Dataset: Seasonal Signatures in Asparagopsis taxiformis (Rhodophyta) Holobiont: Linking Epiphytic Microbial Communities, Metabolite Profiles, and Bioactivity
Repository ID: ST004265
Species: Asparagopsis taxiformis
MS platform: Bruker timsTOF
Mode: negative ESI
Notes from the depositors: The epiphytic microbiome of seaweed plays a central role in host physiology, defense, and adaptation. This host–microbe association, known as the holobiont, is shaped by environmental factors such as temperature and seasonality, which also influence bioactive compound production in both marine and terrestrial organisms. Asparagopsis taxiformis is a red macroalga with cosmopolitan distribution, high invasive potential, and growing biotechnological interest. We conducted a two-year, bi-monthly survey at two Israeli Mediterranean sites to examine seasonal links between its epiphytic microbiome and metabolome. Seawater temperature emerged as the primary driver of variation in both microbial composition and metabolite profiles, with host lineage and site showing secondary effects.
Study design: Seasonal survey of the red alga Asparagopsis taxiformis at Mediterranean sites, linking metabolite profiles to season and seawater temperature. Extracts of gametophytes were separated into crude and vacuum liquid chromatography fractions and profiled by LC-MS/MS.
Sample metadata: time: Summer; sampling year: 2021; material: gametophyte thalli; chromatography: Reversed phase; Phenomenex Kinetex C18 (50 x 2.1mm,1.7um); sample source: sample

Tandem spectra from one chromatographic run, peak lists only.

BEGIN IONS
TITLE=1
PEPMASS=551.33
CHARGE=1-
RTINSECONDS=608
138.94 64
140.94 81
533.35 100
END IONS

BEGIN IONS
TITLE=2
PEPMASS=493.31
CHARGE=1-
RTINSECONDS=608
162.07 19
178.10 17
363.18 100
433.26 40
446.38 31
END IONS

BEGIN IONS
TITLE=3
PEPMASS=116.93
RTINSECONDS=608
100.92 50
116.93 100
END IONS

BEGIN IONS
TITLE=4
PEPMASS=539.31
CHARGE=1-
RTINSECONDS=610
124.92 38
126.92 100
283.27 14
END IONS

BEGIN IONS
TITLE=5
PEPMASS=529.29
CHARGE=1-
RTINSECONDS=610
109.03 11
199.17 20
331.23 15
529.46 100
END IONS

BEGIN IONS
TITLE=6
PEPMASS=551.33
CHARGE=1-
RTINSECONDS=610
138.94 100
533.36 54
534.34 47
534.36 56
END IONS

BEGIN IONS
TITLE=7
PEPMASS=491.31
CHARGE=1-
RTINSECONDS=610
101.06 31
177.09 35
445.37 100
END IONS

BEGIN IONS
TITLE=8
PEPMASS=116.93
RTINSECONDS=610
100.93 32
116.93 100
END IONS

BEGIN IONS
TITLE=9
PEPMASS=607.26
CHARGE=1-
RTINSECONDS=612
114.93 40
116.93 78
126.90 100
END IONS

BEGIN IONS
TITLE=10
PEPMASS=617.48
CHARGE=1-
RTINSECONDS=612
124.93 9
126.91 60
283.26 15
284.27 13
285.27 10
310.28 12
329.80 9
363.18 73
364.19 45
531.37 95
532.37 48
601.45 100
602.45 42
603.44 10
609.64 9
617.48 52
END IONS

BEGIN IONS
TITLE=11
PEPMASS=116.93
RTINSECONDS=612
100.92 71
116.93 100
END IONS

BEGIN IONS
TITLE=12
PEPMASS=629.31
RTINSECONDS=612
124.92 84
126.91 100
126.92 59
255.24 44
286.27 50
END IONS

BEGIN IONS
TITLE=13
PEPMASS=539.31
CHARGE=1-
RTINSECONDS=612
124.93 100
126.92 97
143.11 42
END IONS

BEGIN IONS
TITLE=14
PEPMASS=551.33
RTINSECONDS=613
116.93 50
140.94 63
533.35 100
534.36 78
END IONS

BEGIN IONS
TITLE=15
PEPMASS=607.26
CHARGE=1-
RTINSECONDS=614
112.99 54
116.93 100
126.90 67
END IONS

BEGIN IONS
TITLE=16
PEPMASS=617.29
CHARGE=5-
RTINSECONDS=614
100.17 6
124.92 31
126.91 38
126.92 37
140.99 28
174.91 6
179.55 6
283.26 54
284.27 23
285.27 6
285.27 8
363.19 6
531.37 16
536.36 7
569.29 9
571.20 7
572.20 8
601.45 14
602.46 8
617.48 100
619.48 35
621.44 10
1044.31 7
END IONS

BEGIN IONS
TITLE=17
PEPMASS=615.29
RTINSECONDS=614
124.92 7
126.91 11
140.98 5
142.06 3
255.23 4
283.27 100
284.27 34
285.27 5
363.19 17
531.38 10
535.35 5
536.35 4
601.45 15
END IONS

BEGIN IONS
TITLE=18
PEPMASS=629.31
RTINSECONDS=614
126.90 100
297.28 68
END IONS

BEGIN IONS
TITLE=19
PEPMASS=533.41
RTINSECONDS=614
109.05 4
126.91 4
165.09 3
473.39 100
474.39 25
475.34 4
475.38 4
475.40 3
533.35 5
533.40 5
END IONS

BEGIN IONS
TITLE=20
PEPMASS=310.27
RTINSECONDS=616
126.90 18
221.07 16
265.26 21
310.27 100
END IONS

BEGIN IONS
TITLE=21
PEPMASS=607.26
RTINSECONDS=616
116.93 74
126.91 81
130.96 100
END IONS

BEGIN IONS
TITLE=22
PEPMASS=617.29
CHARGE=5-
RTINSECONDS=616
112.99 6
124.92 36
126.91 29
126.92 48
138.94 11
140.99 46
142.98 7
174.90 8
283.26 61
284.27 33
309.28 7
363.18 18
531.37 17
532.38 8
536.36 8
571.20 6
601.45 11
602.46 11
615.30 8
617.29 6
617.48 100
619.48 23
620.48 6
1074.78 6
1438.35 7
END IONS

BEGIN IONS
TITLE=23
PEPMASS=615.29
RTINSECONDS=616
112.98 4
124.93 9
126.90 3
126.92 8
283.27 100
284.25 3
284.27 19
363.17 6
363.19 11
531.37 12
535.35 4
601.45 16
END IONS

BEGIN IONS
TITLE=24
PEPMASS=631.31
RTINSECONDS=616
126.91 96
126.92 100
END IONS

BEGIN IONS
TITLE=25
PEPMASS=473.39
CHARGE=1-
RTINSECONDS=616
219.09 30
473.39 100
END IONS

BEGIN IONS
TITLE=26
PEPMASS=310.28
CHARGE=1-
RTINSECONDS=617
264.27 22
265.25 24
310.28 100
END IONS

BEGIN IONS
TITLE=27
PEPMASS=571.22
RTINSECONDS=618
124.93 44
126.90 100
240.82 64
241.21 55
241.22 74
269.19 47
509.27 50
END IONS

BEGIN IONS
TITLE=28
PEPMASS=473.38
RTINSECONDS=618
219.09 16
387.28 16
457.35 17
473.34 15
473.38 100
END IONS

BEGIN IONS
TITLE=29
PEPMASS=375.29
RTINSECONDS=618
150.03 95
375.33 100
END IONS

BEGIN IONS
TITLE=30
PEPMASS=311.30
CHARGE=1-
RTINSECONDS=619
310.27 11
311.30 100
END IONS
